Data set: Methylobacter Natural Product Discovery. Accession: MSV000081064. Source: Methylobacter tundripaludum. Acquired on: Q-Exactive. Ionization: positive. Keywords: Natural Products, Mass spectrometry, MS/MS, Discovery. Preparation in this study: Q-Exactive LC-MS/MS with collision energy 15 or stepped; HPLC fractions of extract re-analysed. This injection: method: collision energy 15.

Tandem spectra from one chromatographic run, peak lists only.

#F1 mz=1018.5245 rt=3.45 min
m/z 168.066|6 257.124|16 296.124|6 296.196|6 302.138|14 430.198|14 447.224|7 461.276|100 558.256|61 589.335|6 655.309|5 699.383|8 717.394|18 726.383|7 754.378|49 825.452|5 836.420|6 853.447|89.

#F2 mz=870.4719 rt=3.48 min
m/z 168.066|7 257.124|22 296.124|8 296.197|7 302.138|15 313.223|68 424.256|8 430.198|18 447.224|11 541.230|7 552.315|6 558.256|79 569.341|19 726.382|6 754.378|60 825.452|7 836.421|6 853.446|100.

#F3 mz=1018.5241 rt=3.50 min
m/z 168.066|6 257.124|16 296.124|6 296.196|6 302.138|12 430.197|15 447.224|7 461.276|100 558.256|62 589.335|7 655.309|5 699.383|7 717.393|19 726.383|6 754.378|48 825.451|5 836.419|6 853.446|89.

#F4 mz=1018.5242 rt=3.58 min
m/z 168.066|5 197.128|4 257.124|14 296.123|5 296.196|5 302.138|12 430.197|15 447.224|7 461.276|100 558.256|57 589.335|5 655.309|5 699.383|5 717.393|15 726.383|6 754.378|44 836.420|5 853.446|71.

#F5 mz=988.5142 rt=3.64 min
m/z 168.066|11 257.124|26 296.124|7 296.196|15 302.138|11 424.256|6 430.198|16 431.265|38 447.224|6 461.276|11 558.256|69 559.325|8 687.384|10 754.378|56 825.453|7 836.423|7 853.446|100 970.401|8.

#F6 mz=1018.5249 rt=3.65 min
m/z 168.065|6 257.124|18 296.123|5 296.196|6 302.138|14 430.197|15 447.224|7 461.276|100 558.256|62 589.334|6 655.309|5 699.383|7 717.393|17 726.382|6 737.351|5 754.377|47 836.419|5 853.446|79.

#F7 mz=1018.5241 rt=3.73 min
m/z 168.066|5 197.128|4 257.124|15 296.123|5 296.196|5 302.138|13 430.197|14 447.224|7 461.276|100 558.256|55 589.335|5 699.383|4 717.393|14 726.383|6 737.351|5 754.378|42 836.419|5 853.446|69.

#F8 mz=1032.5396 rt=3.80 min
m/z 168.066|5 257.124|16 296.124|5 302.138|12 310.212|5 430.197|14 447.224|6 475.292|100 558.256|56 603.351|6 655.309|6 713.399|6 726.383|4 731.409|15 754.378|33 768.393|16 867.462|69 1014.530|4.

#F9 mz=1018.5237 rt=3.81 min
m/z 168.066|6 257.124|15 296.124|5 296.196|6 302.138|13 430.197|14 447.224|8 461.276|100 558.256|60 589.335|5 699.383|6 717.394|15 726.383|8 737.351|5 754.378|48 836.419|5 853.446|77 1000.515|6.

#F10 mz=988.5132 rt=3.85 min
m/z 168.066|5 257.124|16 296.124|5 296.196|13 302.138|13 424.256|5 430.197|15 431.265|33 447.224|7 552.314|6 558.256|63 687.383|9 726.383|6 737.351|5 754.378|48 825.451|6 836.419|7 853.447|100.

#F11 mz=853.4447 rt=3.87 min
m/z 168.066|17 257.124|40 284.128|10 296.124|14 296.196|15 302.138|35 424.183|8 424.256|9 430.197|32 447.224|19 540.245|8 541.229|7 552.314|7 558.256|100 726.383|11 737.351|9 754.378|63 853.446|45.

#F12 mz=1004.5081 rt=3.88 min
m/z 168.066|3 197.129|4 257.124|9 296.196|4 302.138|9 430.198|10 447.227|4 447.261|100 529.746|3 558.256|38 575.319|8 655.309|3 703.378|21 726.383|4 737.351|3 754.378|26 836.419|4 853.446|39.

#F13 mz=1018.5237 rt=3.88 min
m/z 168.066|5 257.124|16 296.196|6 302.138|13 424.183|5 430.197|14 447.224|8 461.276|100 558.256|61 589.335|7 655.309|6 699.383|7 717.394|18 726.382|6 754.378|47 825.451|5 836.420|7 853.446|88.

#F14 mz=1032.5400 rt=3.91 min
m/z 168.066|6 257.124|13 302.138|12 310.212|5 430.198|16 447.224|5 475.292|100 558.256|56 655.309|7 669.325|11 713.399|5 731.409|17 754.378|22 768.394|32 839.466|5 850.436|5 853.446|6 867.462|89.

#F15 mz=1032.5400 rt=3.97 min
m/z 168.066|6 257.125|17 296.197|4 302.138|14 430.198|15 447.224|7 475.292|100 558.257|64 603.351|6 655.310|6 713.399|8 726.383|6 731.410|17 737.352|5 754.378|40 768.394|11 853.447|53 867.462|41.

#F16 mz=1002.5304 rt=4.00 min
m/z 168.066|6 257.124|19 296.124|6 296.196|6 302.138|14 430.198|15 445.281|100 447.224|7 558.256|65 573.341|8 683.388|8 701.399|17 726.383|6 737.351|6 754.378|45 836.420|6 853.446|83 984.520|6.

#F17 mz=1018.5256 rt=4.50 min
m/z 168.066|6 257.124|17 296.124|5 296.196|8 302.138|15 430.198|16 447.224|8 461.276|100 541.229|5 558.256|70 589.335|6 699.383|7 717.393|19 726.383|8 737.352|6 754.378|52 836.420|7 853.446|99.

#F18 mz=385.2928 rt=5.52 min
m/z 343.223|2 344.135|1 344.226|13 385.293|100.

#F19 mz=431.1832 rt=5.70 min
m/z 385.309|1 389.303|1 390.270|1 390.307|8 413.342|1 431.184|100.

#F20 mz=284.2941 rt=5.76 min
m/z 228.232|3 284.295|100.
